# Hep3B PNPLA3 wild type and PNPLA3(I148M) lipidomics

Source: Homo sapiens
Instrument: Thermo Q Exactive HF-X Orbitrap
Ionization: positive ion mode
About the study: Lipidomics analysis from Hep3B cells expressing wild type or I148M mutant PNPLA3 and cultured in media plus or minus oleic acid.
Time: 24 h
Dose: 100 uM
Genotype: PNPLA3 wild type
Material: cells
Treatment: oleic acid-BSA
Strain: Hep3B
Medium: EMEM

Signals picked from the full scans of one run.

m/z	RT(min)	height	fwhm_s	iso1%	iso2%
549.4872	21.61	8.5e5	10	-	-
956.8632	21.62	4.2e6	4	64	-
1826.6431	21.62	2.1e6	4	178	-
700.6062	21.62	1.6e6	28	-	-
202.5164	21.62	1.0e6	4	-	-
546.2849	21.62	9.8e5	8	-	-
760.5817	21.62	8.6e5	5	-	-
679.6340	21.62	7.8e5	24	-	-
202.6282	21.62	7.3e5	4	-	-
746.6568	21.63	3.6e6	15	-	-
658.5952	21.63	2.1e6	30	-	-
1800.6209	21.63	1.7e6	4	133	96
907.3361	21.63	1.5e6	4	-	-
906.3322	21.63	1.1e6	6	-	-
394.3521	21.63	1.0e6	13	-	-
584.4730	21.63	1.0e6	207	-	-
732.5483	21.63	1.0e6	11	-	-
639.5814	21.63	8.3e5	4	-	-
927.7761	21.65	6.2e6	5	60	23
914.8859	21.65	3.0e6	6	-	-
898.9154	21.65	2.9e6	6	-	-
949.8971	21.65	2.4e6	5	-	-
915.9014	21.65	1.8e6	5	-	-
226.7075	21.65	1.2e6	5	-	-
226.7141	21.65	9.1e5	5	-	-
226.9584	21.65	8.2e5	5	-	-
352.2453	21.66	1.1e6	5	-	-
681.5948	21.66	7.7e5	4	-	-
234.0968	21.66	7.7e5	5	-	-
246.1009	21.66	6.9e5	4	-	-
1036.9246	21.68	6.6e6	5	84	36
901.7620	21.68	4.3e6	4	71	-
937.8629	21.68	4.2e6	4	-	-
922.8730	21.68	3.6e6	4	-	-
452.3936	21.68	7.8e5	8	-	-
290.2686	21.68	6.9e5	14	-	-
688.5202	21.68	6.0e5	6	-	-
551.5029	21.69	3.1e6	4	-	-
759.6751	21.69	2.4e6	10	-	-
998.9112	21.69	1.3e6	4	-	-
1538.4750	21.71	4.0e6	4	-	-
1339.2810	21.71	3.9e6	4	-	-
680.6339	21.71	2.7e6	4	-	-
758.6807	21.71	2.6e6	5	-	-
663.6080	21.71	2.5e6	6	-	-
420.3183	21.71	9.3e5	4	-	-
1316.2947	21.72	4.0e6	4	76	-
1982.9237	21.72	2.5e6	4	-	-
1331.2274	21.72	2.4e6	4	122	-
707.6052	21.72	1.4e6	225	-	-
681.4829	21.72	8.0e5	16	-	-
674.6705	21.74	4.3e6	5	-	-
1309.2507	21.75	7.2e6	5	98	54
371.4335	21.75	5.6e6	6	-	-
367.2862	21.75	5.5e6	6	-	-
221.2261	21.75	2.9e6	5	-	-
255.2104	21.75	2.3e6	6	-	-
219.7603	21.75	2.1e6	4	-	-
386.3775	21.75	2.0e6	5	-	-
327.3041	21.75	1.9e6	6	-	-
271.2417	21.75	1.7e6	5	-	-
368.2799	21.75	1.6e6	7	-	-
219.6491	21.75	1.5e6	4	-	-
1353.2967	21.75	1.4e6	8	-	-
219.8721	21.75	1.3e6	5	-	-
1027.9108	21.75	1.1e6	17	-	-
219.7665	21.75	1.1e6	5	-	-
1060.9239	21.75	8.5e5	5	-	-
247.2417	21.77	7.3e6	5	21	-
273.2573	21.77	7.0e6	6	20	-
233.2261	21.77	6.7e6	6	20	-
203.1793	21.77	5.6e6	5	18	-
201.1636	21.77	5.5e6	6	13	-
217.1949	21.77	5.4e6	6	-	-
313.2884	21.77	5.3e6	5	16	-
219.2105	21.77	5.2e6	7	20	-
261.2572	21.77	3.5e6	6	-	-
245.2261	21.77	3.4e6	6	-	-
1975.8786	21.77	3.1e6	4	-	-
205.1948	21.77	3.0e6	6	-	-
651.6069	21.77	2.8e6	4	63	-
235.2418	21.77	2.7e6	5	-	-
285.2572	21.77	2.6e6	6	-	-
299.2730	21.77	2.4e6	6	-	-
207.2104	21.77	1.7e6	5	-	-
231.2105	21.77	1.6e6	4	-	-
249.2573	21.77	1.3e6	9	-	-
737.6957	21.77	1.1e6	5	72	95
241.1947	21.77	9.0e5	9	-	-
743.6398	21.77	7.6e5	10	-	-
509.4747	21.77	7.1e5	13	-	-
218.9775	21.78	2.9e6	5	-	-
214.4151	21.78	2.6e6	8	-	-
219.0891	21.78	2.2e6	5	-	-
664.4563	21.78	2.0e6	17	-	-
218.8661	21.78	1.9e6	4	-	-
372.4456	21.78	1.4e6	7	-	-
218.9842	21.78	1.3e6	5	-	-
724.6598	21.78	1.3e6	7	-	-
302.7924	21.78	1.2e6	8	-	-
673.5884	21.80	3.6e6	6	39	-
747.6612	21.80	9.2e5	14	-	-
1345.2488	21.81	7.3e6	5	89	62
694.6492	21.81	6.5e6	6	68	19
1324.1794	21.81	3.6e6	5	109	-
1005.8573	21.81	1.1e6	22	69	-
689.5632	21.81	8.4e5	6	-	-
890.8525	21.81	7.9e5	8	-	-
1943.8196	21.83	7.2e6	3	150	-
998.9095	21.83	2.6e6	5	77	-
720.6648	21.84	7.4e6	4	59	-
1333.2487	21.84	5.1e6	4	78	43
1300.2613	21.84	4.5e6	4	112	47
1341.2974	21.84	7.5e5	4	-	-
878.8136	21.84	7.4e5	4	-	-
925.8187	21.84	5.6e5	4	-	-
1036.9250	21.86	6.6e6	8	77	-
852.7991	21.86	8.7e5	4	-	-
301.2887	21.87	4.6e6	4	24	-
663.4529	21.87	4.2e6	17	-	-
419.3151	21.87	3.3e6	17	-	-
1896.7456	21.87	2.9e6	4	153	96
1272.1558	21.87	2.8e6	4	103	43
1290.2089	21.87	2.7e6	4	103	49
210.3059	21.87	2.3e6	4	-	-
993.9340	21.87	1.5e6	4	84	-
1033.9686	21.87	1.5e6	4	82	-
210.4174	21.87	1.4e6	4	-	-
210.1945	21.87	1.4e6	4	-	-
726.6902	21.87	1.3e6	54	-	-
556.4415	21.87	9.6e5	194	-	-
1312.1898	21.87	7.3e5	4	-	-
399.2502	21.87	6.5e5	6	-	-
1028.9157	21.87	6.4e5	5	-	-
591.5704	21.87	6.0e5	4	-	-
1025.9273	21.87	5.8e5	4	-	-
1034.9103	21.89	2.9e6	5	60	-
864.8382	21.89	2.4e6	5	51	-
680.4795	21.89	1.9e6	17	-	-
1937.7774	21.89	1.6e6	4	74	-
391.2835	21.89	1.3e6	23	-	-
730.6594	21.89	1.3e6	8	-	-
723.5110	21.89	1.0e6	15	-	-
1313.1898	21.89	1.0e6	4	-	-
665.6236	21.89	7.7e5	4	-	-
1998.8608	21.89	6.9e5	5	-	-
210.2005	21.89	6.5e5	4	-	-
751.6363	21.90	3.4e6	4	57	-
1412.3013	21.90	1.7e6	4	-	-
773.6906	21.90	8.3e5	4	-	-
285.2421	21.90	6.7e5	36	-	-
1716.5589	21.92	2.6e6	4	-	-
1008.8945	21.92	1.6e6	5	-	-
631.5656	21.92	7.4e5	7	-	-
1349.2691	21.92	7.2e5	13	-	-
1007.8400	21.93	7.6e6	5	63	29
1028.9582	21.93	3.2e6	5	69	-
977.9065	21.93	3.0e6	5	-	-
718.6460	21.93	2.6e6	187	48	-
978.8967	21.93	2.2e6	5	-	-
997.0544	21.93	2.2e6	5	-	-
1027.9376	21.93	2.2e6	5	-	-
246.7226	21.93	1.7e6	5	-	-
246.7302	21.93	1.4e6	6	-	-
1026.9406	21.93	1.1e6	5	-	-
246.9737	21.93	1.0e6	5	-	-
672.5253	21.93	8.0e5	28	-	-
452.3944	21.93	7.9e5	140	-	-
424.3628	21.93	6.2e5	35	-	-
683.6082	21.95	4.3e6	192	-	-
214.4134	21.95	2.5e6	12	-	-
666.6581	21.95	2.0e6	194	38	-
313.3211	21.95	1.9e6	195	-	-
969.8860	21.95	1.5e6	3	-	-
384.3254	21.95	1.3e6	21	-	-
659.5981	21.95	1.2e6	8	-	-
512.3006	21.95	9.1e5	193	-	-
408.3679	21.95	8.0e5	9	-	-
246.9808	21.95	7.9e5	5	-	-
615.4871	21.95	7.4e5	13	-	-
577.5182	21.96	6.9e6	5	43	-
704.6300	21.96	1.6e6	194	-	-
282.2789	21.96	1.5e6	194	-	-
962.0458	21.96	1.3e6	4	-	-
214.4104	21.96	1.3e6	8	-	-
256.2633	21.96	9.2e5	192	-	-
468.3892	21.96	7.6e5	29	-	-
240.4768	21.96	7.4e5	5	-	-
645.6278	21.96	6.6e5	13	-	-
981.8235	21.98	6.5e6	7	63	24
969.6619	21.98	3.1e6	5	-	-
952.2422	21.98	2.7e6	5	-	-
953.2329	21.98	2.1e6	4	-	-
970.6792	21.98	1.8e6	7	-	-
240.2189	21.98	1.1e6	6	-	-
1625.5102	21.98	9.2e5	4	-	-
240.2260	21.98	8.7e5	7	-	-
743.6776	21.98	7.2e5	193	-	-
657.5926	21.99	3.3e6	192	-	-
700.6066	21.99	1.6e6	187	-	-
1321.2490	21.99	1.6e6	4	114	81
551.5027	21.99	1.5e6	4	-	-
1336.2671	21.99	1.2e6	4	-	-
644.4942	21.99	1.1e6	173	-	-
352.2456	21.99	9.7e5	26	-	-
961.0771	21.99	8.5e5	4	-	-
943.8676	21.99	8.2e5	4	-	-
681.5948	21.99	6.2e5	24	-	-
1877.7409	22.01	3.0e6	6	115	81
1295.2324	22.01	1.7e6	4	99	-
633.5814	22.01	1.3e6	7	-	-
1017.8767	22.01	1.1e6	5	-	-
552.5066	22.01	1.0e6	3	-	-
211.1328	22.01	8.6e5	183	-	-
1041.9450	22.01	7.4e5	9	-	-
999.9153	22.01	6.8e5	5	-	-
659.5132	22.01	5.3e5	132	-	-
1025.9294	22.01	5.3e5	17	-	-
666.6013	22.02	2.2e6	191	-	-
565.5663	22.02	1.2e6	117	-	-
1028.9158	22.02	8.2e5	4	-	-
1068.9528	22.02	5.6e5	5	-	-
1717.5635	22.02	5.6e5	5	-	-
600.4678	22.03	1.1e6	204	-	-
943.2951	22.03	1.0e6	7	-	-
496.4205	22.03	1.0e6	26	-	-
926.5763	22.03	9.9e5	8	61	-
639.5820	22.03	8.1e5	187	65	-
628.4991	22.03	7.6e5	193	-	-
571.4608	22.03	7.2e5	11	-	-
944.3114	22.03	7.0e5	6	-	-
739.7025	22.03	6.8e5	5	-	-
874.7853	22.03	6.2e5	16	-	-
935.7722	22.05	1.0e6	7	-	-
732.5493	22.05	7.3e5	182	-	-
990.9051	22.06	5.1e6	6	62	26
955.8083	22.06	3.2e6	7	66	29
798.7117	22.06	2.0e6	5	62	30
1851.7258	22.06	1.1e6	6	144	103
935.9708	22.06	7.1e5	5	-	-
1038.9404	22.08	4.7e6	9	71	-
1064.9572	22.08	3.4e6	9	82	-
635.5971	22.08	2.9e6	6	45	-
607.5660	22.08	1.3e6	5	58	-
760.6921	22.08	8.2e5	12	-	-
575.5031	22.08	6.5e5	7	49	-
913.8193	22.09	5.3e6	5	59	19
929.7923	22.09	1.2e6	5	65	-
549.4868	22.09	7.4e5	7	49	-
1825.7074	22.09	7.4e5	4	125	-
878.8545	22.09	5.9e5	4	-	-
713.6547	22.11	1.1e6	174	-	-
1005.8842	22.13	2.9e6	4	65	23
1027.9400	22.13	2.0e6	5	72	29
658.5099	22.13	1.3e6	194	-	-
1056.9515	22.13	1.2e6	5	69	37
760.5835	22.13	1.2e6	184	-	-
717.6130	22.13	1.1e6	22	-	-
512.4156	22.13	8.9e5	193	-	-
1021.8556	22.13	6.9e5	3	-	-
1295.2338	22.14	1.7e6	4	82	40
995.8407	22.14	8.2e5	7	83	29
979.8660	22.15	2.9e6	8	73	26
1030.9363	22.15	1.5e6	7	74	25
1361.2811	22.15	7.5e5	5	-	-
953.8504	22.19	1.2e6	13	72	-
1026.9415	22.19	1.0e6	9	-	-
1090.9732	22.20	3.5e6	6	75	33
968.8889	22.20	1.4e6	15	55	28
675.6273	22.20	8.5e5	9	-	-
1024.9253	22.20	7.4e5	12	-	-
918.8838	22.23	2.0e6	7	88	28
1358.2704	22.25	2.0e6	5	91	54
752.6913	22.25	1.3e6	5	61	-
420.3184	22.25	9.6e5	42	-	-
203.1793	22.25	6.7e5	5	-	-
509.4745	22.25	6.5e5	26	-	-
745.6562	22.26	7.5e6	205	-	-
1380.2473	22.26	3.5e6	5	121	62
1047.9823	22.26	3.2e6	5	90	33
1349.2805	22.26	2.2e6	5	106	56
723.6770	22.26	1.7e6	5	43	-
338.3414	22.26	1.5e6	183	26	-
313.1431	22.26	1.5e6	23	-	-
257.2262	22.26	1.4e6	5	-	-
243.2107	22.26	1.4e6	5	-	-
287.2732	22.26	1.2e6	5	-	-
215.1794	22.26	1.1e6	5	-	-
259.2418	22.26	1.0e6	5	-	-
273.1847	22.26	1.0e6	35	18	-
679.6354	22.26	9.9e5	8	60	-
247.2416	22.26	7.9e5	5	-	-
233.2263	22.26	7.8e5	6	-	-
273.2573	22.26	7.6e5	4	-	-
229.1950	22.26	7.2e5	4	-	-
681.4836	22.26	7.2e5	72	-	-
367.2852	22.26	6.9e5	5	-	-
371.4345	22.26	6.6e5	4	-	-
201.1637	22.26	6.4e5	4	-	-
219.2106	22.26	6.0e5	4	-	-
1396.2266	22.26	5.4e5	4	-	-
619.6015	22.28	1.8e6	6	42	-
1401.3114	22.28	1.2e6	8	135	-
723.5106	22.28	8.7e5	65	63	-
1062.9410	22.28	8.5e5	5	82	-
746.5625	22.28	7.2e5	176	-	-
481.4431	22.28	5.4e5	23	-	-
892.8685	22.29	6.3e6	5	53	22
1693.5741	22.29	2.8e6	5	114	57
748.6960	22.29	2.2e6	5	59	-
722.6815	22.29	1.2e6	7	-	-
394.3526	22.29	7.1e5	182	-	-
922.8788	22.31	7.0e6	5	70	24
1070.9678	22.31	6.0e6	5	74	30
715.6600	22.31	4.5e6	5	44	16
1035.8718	22.31	3.8e6	6	69	33
1056.9886	22.31	1.6e6	4	103	-
1066.9647	22.31	1.3e6	6	53	-
1024.4620	22.31	1.3e6	4	-	-
1005.5524	22.31	1.2e6	4	-	-
593.5873	22.31	9.1e5	6	62	-
1667.5562	22.31	9.0e5	4	104	78
253.7307	22.31	6.1e5	5	-	-
674.6191	22.31	5.4e5	159	-	-
1985.8353	22.32	1.9e6	4	142	-
760.6732	22.32	1.0e6	60	-	-
1006.5418	22.32	9.1e5	5	-	-
1025.4793	22.32	8.8e5	4	-	-
605.5477	22.32	8.4e5	7	-	-
1055.9703	22.32	8.3e5	6	-	-
1028.9125	22.32	7.2e5	15	-	-
688.5203	22.32	6.9e5	183	-	-
1267.1340	22.32	5.6e5	20	-	-
1054.9733	22.32	5.5e5	5	-	-
1044.9524	22.34	6.9e6	4	67	25
1960.8249	22.34	2.6e6	4	-	-
866.8522	22.34	1.7e6	5	66	-
482.4049	22.34	1.5e6	205	-	-
1031.9773	22.34	1.2e6	4	-	-
1040.9552	22.35	4.5e6	12	-	-
746.6579	22.35	3.8e6	185	-	-
998.0832	22.35	1.3e6	11	-	-
999.1000	22.35	1.1e6	11	-	-
214.4136	22.35	9.4e5	19	-	-
980.8845	22.35	9.4e5	11	-	-
204.0978	22.35	6.3e5	197	-	-
661.6129	22.37	8.0e5	8	-	-
371.3152	22.37	5.8e5	22	-	-
790.5886	22.37	5.6e5	65	-	-
383.3668	22.38	2.3e6	6	30	-
1427.3271	22.38	1.7e6	4	104	56
1363.2946	22.38	1.2e6	6	127	71
243.2107	22.38	1.1e6	4	-	-
1005.8570	22.38	8.1e5	22	-	-
779.6684	22.38	6.5e5	4	-	-
1975.8821	22.40	7.2e6	4	141	107
670.6498	22.40	4.2e6	5	55	-
1306.2383	22.40	3.2e6	5	101	41
1328.2187	22.40	2.6e6	5	119	55
1980.8383	22.40	1.2e6	4	133	109
257.2261	22.40	7.2e5	5	-	-
259.2418	22.40	6.3e5	4	-	-
1641.5436	22.41	2.0e6	6	98	86
287.2730	22.41	6.3e5	5	-	-
1009.8556	22.42	5.0e6	11	62	32
1012.9251	22.42	2.5e6	5	-	-
1959.8192	22.42	1.7e6	5	-	-
725.6077	22.42	8.7e5	19	-	-
1646.4961	22.42	7.7e5	5	133	-
247.2267	22.42	6.5e5	11	-	-
247.2342	22.42	5.3e5	11	-	-
689.6436	22.44	6.2e6	6	51	12
603.5341	22.44	3.3e6	5	55	-
1961.8250	22.44	1.7e6	5	52	-
979.8954	22.44	1.5e6	11	-	-
747.6603	22.44	1.1e6	182	-	-
1615.5247	22.44	7.7e5	5	137	76
668.6165	22.46	2.1e6	187	-	-
1030.9667	22.46	2.1e6	9	-	-
1933.8048	22.46	2.0e6	5	160	107
1092.9899	22.46	1.0e6	5	91	-
971.7131	22.46	8.9e5	6	80	-
727.6712	22.46	7.7e5	14	-	-
955.2191	22.46	6.9e5	4	-	-
314.3243	22.46	6.0e5	22	-	-
1018.9362	22.47	7.3e6	5	80	31
703.6257	22.47	6.2e6	195	-	-
577.5184	22.47	3.7e6	5	42	-
663.6282	22.47	3.5e6	7	54	-
1907.7879	22.47	2.2e6	4	137	97
1006.8605	22.47	6.6e5	22	-	-
965.0316	22.47	6.0e5	5	-	-
1881.7674	22.49	6.5e5	4	129	-
1028.9598	22.50	5.0e6	6	81	-
906.8850	22.50	9.2e5	5	75	-
904.8294	22.52	5.5e6	4	55	-
941.8504	22.52	4.6e6	6	71	26
850.7847	22.52	3.5e6	4	53	-
930.8478	22.52	3.2e6	4	65	-
848.7698	22.52	2.1e6	4	68	-
